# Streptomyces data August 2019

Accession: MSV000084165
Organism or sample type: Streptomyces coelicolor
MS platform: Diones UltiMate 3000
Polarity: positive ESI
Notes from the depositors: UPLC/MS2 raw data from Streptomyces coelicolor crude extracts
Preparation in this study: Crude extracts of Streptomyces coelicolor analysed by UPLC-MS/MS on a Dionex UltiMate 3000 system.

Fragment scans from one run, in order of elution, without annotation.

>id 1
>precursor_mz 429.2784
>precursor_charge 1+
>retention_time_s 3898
175.0866 <100>
177.0672 <5>
203.0822 <14>
204.0896 <17>
228.0890 <4>
231.0768 <52>
397.2513 <3>
411.2674 <11>
429.2764 <59>
END

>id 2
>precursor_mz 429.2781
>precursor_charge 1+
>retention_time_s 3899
175.0867 <100>
177.0663 <9>
203.0825 <14>
204.0902 <15>
228.0903 <3>
231.0767 <44>
411.2681 <12>
429.2758 <67>
END

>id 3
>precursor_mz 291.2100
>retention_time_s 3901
214.1228 <4>
246.1855 <41>
256.1699 <26>
274.1802 <100>
END

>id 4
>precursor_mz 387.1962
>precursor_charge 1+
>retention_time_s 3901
57.0710 <3>
71.0501 <3>
83.0500 <14>
101.0601 <4>
175.0156 <34>
231.0783 <14>
275.0680 <10>
331.1304 <100>
355.2394 <3>
END

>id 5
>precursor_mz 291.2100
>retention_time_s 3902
174.0915 <3>
214.1231 <5>
246.1854 <45>
256.1695 <27>
274.1802 <100>
END

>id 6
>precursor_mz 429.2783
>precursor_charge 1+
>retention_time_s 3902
161.0708 <4>
175.0869 <100>
177.0663 <4>
203.0809 <15>
204.0897 <22>
228.0891 <5>
231.0763 <47>
411.2661 <12>
429.2761 <74>
END

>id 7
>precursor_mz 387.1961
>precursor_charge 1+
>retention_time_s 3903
57.0710 <4>
71.0503 <3>
83.0502 <5>
101.0609 <4>
118.1590 <3>
175.0153 <35>
231.0793 <6>
275.0683 <13>
312.8469 <4>
331.1305 <100>
END

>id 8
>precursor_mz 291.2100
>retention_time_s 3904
200.1076 <3>
214.1233 <4>
246.1853 <42>
256.1697 <29>
274.1802 <100>
END

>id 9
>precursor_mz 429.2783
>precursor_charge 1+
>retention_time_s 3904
171.0560 <3>
175.0867 <100>
177.0663 <8>
203.0816 <16>
204.0894 <20>
228.0905 <8>
231.0768 <51>
411.2648 <12>
429.2754 <71>
END

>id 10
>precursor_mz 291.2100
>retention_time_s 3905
214.1218 <5>
246.1853 <42>
256.1698 <26>
274.1801 <100>
291.2086 <32>
END

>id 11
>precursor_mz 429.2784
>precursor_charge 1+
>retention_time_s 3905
175.0868 <100>
177.0662 <8>
203.0816 <13>
204.0898 <11>
228.0897 <9>
231.0765 <52>
411.2646 <11>
429.2756 <76>
END

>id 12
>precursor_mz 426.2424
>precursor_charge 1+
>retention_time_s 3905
135.0555 <32>
161.0710 <73>
163.0502 <31>
177.0679 <19>
180.0705 <5>
187.0517 <22>
192.1762 <8>
201.0662 <33>
205.0607 <36>
210.9922 <5>
246.1863 <7>
248.1652 <23>
272.1645 <6>
344.6529 <5>
348.0964 <5>
352.2379 <72>
380.2332 <100>
380.2784 <5>
390.2162 <7>
394.2538 <34>
408.2225 <49>
408.2742 <10>
426.2365 <38>
END

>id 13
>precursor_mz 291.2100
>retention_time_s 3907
214.1224 <4>
246.1851 <40>
256.1697 <24>
274.1803 <100>
291.2084 <27>
END

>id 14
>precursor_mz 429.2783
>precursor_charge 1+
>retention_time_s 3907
175.0868 <100>
177.0662 <6>
203.0817 <12>
204.0895 <16>
228.0907 <7>
231.0764 <47>
411.2646 <12>
429.2755 <69>
END

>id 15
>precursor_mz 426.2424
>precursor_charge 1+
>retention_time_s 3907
79.8799 <3>
101.1201 <3>
135.0559 <23>
161.0710 <57>
163.0503 <25>
177.0660 <14>
187.0515 <14>
192.1759 <8>
201.0662 <30>
205.0619 <21>
220.1709 <5>
234.1853 <5>
246.1865 <8>
248.1655 <26>
352.2381 <63>
380.2332 <100>
390.2163 <7>
394.2493 <22>
398.2406 <5>
408.2216 <45>
408.2736 <16>
END

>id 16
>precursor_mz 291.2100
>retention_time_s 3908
214.1225 <5>
246.1852 <42>
256.1694 <25>
274.1801 <100>
291.2079 <29>
END

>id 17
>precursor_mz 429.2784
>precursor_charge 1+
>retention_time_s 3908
175.0867 <100>
203.0812 <11>
204.0896 <20>
228.0898 <8>
231.0767 <54>
411.2689 <12>
429.2754 <68>
END

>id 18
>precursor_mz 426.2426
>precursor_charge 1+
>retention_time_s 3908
135.0553 <26>
161.0711 <50>
163.0503 <25>
177.0661 <6>
187.0502 <6>
192.1753 <13>
201.0653 <29>
205.0614 <17>
220.1701 <4>
234.1842 <5>
246.1854 <6>
248.1658 <23>
256.3138 <4>
330.8104 <3>
352.2385 <79>
380.2329 <100>
390.2168 <4>
394.2484 <14>
408.2244 <62>
408.2755 <5>
END

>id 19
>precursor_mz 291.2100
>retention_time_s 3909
214.1224 <4>
246.1853 <39>
256.1696 <27>
274.1801 <100>
291.2076 <30>
END

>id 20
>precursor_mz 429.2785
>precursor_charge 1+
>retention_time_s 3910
175.0867 <100>
177.0667 <8>
203.0820 <12>
204.0897 <16>
215.0822 <3>
228.0900 <10>
231.0766 <51>
411.2659 <15>
429.2756 <76>
END

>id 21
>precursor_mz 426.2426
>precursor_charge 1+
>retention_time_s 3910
135.0552 <19>
161.0711 <36>
163.0507 <16>
187.0513 <5>
192.1744 <9>
201.0660 <28>
205.0607 <6>
239.7546 <3>
246.1864 <6>
248.1642 <27>
352.2386 <68>
380.2333 <100>
394.2479 <10>
408.2229 <47>
408.2674 <12>
END

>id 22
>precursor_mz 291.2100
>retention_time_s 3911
214.1228 <5>
246.1853 <43>
256.1695 <24>
274.1801 <100>
291.2074 <29>
END

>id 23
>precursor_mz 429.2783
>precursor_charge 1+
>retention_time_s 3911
175.0867 <100>
177.0659 <8>
203.0820 <13>
204.0895 <17>
215.0818 <6>
228.0895 <6>
231.0765 <51>
411.2656 <15>
429.2755 <68>
END

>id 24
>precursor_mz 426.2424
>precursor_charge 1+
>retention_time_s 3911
94.0532 <3>
105.0053 <3>
135.0554 <18>
161.0709 <36>
163.0511 <17>
177.0678 <3>
187.0504 <3>
192.1756 <11>
192.8159 <3>
201.0658 <25>
205.0611 <3>
220.1697 <6>
246.1860 <5>
248.1646 <29>
290.1773 <5>
352.2384 <67>
362.2237 <4>
380.2330 <100>
394.2507 <15>
408.2230 <52>
408.2747 <5>
END

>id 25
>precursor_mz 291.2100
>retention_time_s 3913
214.1227 <4>
246.1853 <43>
256.1696 <25>
274.1803 <100>
291.2077 <29>
END

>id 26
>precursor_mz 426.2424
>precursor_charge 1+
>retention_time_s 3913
135.0556 <17>
161.0710 <31>
163.0502 <16>
192.1752 <6>
201.0665 <29>
205.0619 <4>
220.1694 <4>
234.1862 <4>
246.1861 <10>
248.1642 <26>
290.1746 <4>
352.2384 <69>
380.2333 <100>
380.2795 <6>
390.2166 <3>
394.2492 <12>
398.2430 <6>
408.2213 <40>
408.2676 <21>
END

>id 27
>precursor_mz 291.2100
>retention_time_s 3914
214.1229 <4>
246.1853 <40>
256.1696 <26>
274.1801 <100>
291.2072 <30>
END

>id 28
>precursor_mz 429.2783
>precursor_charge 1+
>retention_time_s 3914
175.0867 <100>
203.0813 <12>
204.0894 <15>
215.0819 <5>
228.0896 <10>
231.0765 <48>
411.2651 <15>
429.2754 <65>
END

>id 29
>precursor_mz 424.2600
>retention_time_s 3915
89.0732 <5>
177.0663 <40>
189.0663 <8>
191.0821 <6>
316.1943 <6>
392.2338 <100>
406.2479 <24>
424.2583 <68>
END

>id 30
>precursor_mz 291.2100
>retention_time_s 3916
214.1240 <4>
246.1854 <40>
256.1696 <25>
274.1801 <100>
291.2074 <32>
END

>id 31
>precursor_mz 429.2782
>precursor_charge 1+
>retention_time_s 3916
175.0868 <100>
177.0661 <8>
203.0815 <16>
204.0900 <15>
205.0983 <5>
228.0894 <8>
231.0765 <51>
411.2635 <14>
429.2757 <69>
END

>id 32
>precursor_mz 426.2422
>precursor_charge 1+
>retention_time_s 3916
78.0769 <3>
85.9881 <3>
107.0286 <3>
135.0557 <28>
151.8190 <4>
152.8671 <4>
158.9978 <4>
161.0711 <40>
163.0506 <16>
171.9943 <4>
192.1756 <16>
201.0658 <30>
220.1696 <7>
246.1850 <7>
248.1651 <28>
290.1766 <6>
311.2215 <4>
316.0769 <4>
352.2388 <75>
380.2331 <100>
380.2773 <5>
380.8455 <4>
385.6836 <4>
390.2169 <5>
394.2525 <9>
408.2213 <58>
408.2675 <30>
END

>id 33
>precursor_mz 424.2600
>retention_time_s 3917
60.9830 <5>
177.0663 <37>
267.9719 <5>
304.2927 <5>
364.2391 <6>
392.2321 <100>
400.2291 <6>
405.7166 <5>
406.2444 <9>
407.2563 <5>
424.2609 <71>
END

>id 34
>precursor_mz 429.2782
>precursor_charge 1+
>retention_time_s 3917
171.0558 <4>
175.0868 <100>
177.0661 <7>
203.0820 <15>
204.0896 <16>
205.0967 <4>
215.0817 <4>
228.0887 <7>
231.0765 <45>
397.2482 <5>
411.2649 <14>
429.2750 <64>
END

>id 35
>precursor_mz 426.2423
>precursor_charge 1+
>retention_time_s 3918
131.0871 <4>
135.0558 <27>
161.0713 <33>
163.0505 <6>
192.1748 <18>
201.0660 <36>
220.1696 <5>
246.1863 <6>
248.1646 <22>
352.2378 <69>
362.2191 <6>
380.2325 <100>
394.2520 <8>
408.2280 <36>
408.2668 <33>
426.2393 <27>
END

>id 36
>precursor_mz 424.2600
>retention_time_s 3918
109.0472 <5>
123.9711 <6>
152.1860 <6>
159.1880 <6>
177.0660 <51>
253.1807 <7>
272.0299 <6>
392.2340 <100>
424.2586 <69>
END

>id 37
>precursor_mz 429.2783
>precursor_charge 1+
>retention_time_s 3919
175.0867 <100>
177.0662 <5>
203.0821 <14>
204.0897 <15>
215.0819 <5>
228.0891 <9>
231.0764 <56>
397.2483 <4>
411.2646 <14>
429.2756 <79>
END

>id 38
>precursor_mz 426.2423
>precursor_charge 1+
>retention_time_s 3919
54.0789 <5>
70.9260 <5>
87.9411 <6>
135.0554 <24>
161.0713 <27>
163.0502 <13>
177.0662 <7>
188.8121 <6>
192.1748 <9>
201.0662 <36>
248.1654 <11>
290.1759 <7>
352.2373 <78>
380.2339 <100>
394.2510 <9>
408.2271 <41>
408.2657 <57>
END

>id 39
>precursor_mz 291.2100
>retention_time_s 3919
214.1236 <4>
246.1856 <43>
256.1699 <23>
274.1801 <100>
291.2077 <29>
END

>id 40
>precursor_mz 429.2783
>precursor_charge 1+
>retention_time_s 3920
175.0867 <100>
177.0667 <6>
203.0814 <12>
204.0896 <16>
205.0973 <5>
215.0823 <5>
228.0892 <8>
231.0764 <48>
246.0999 <3>
397.2506 <3>
411.2644 <16>
429.2759 <70>
END
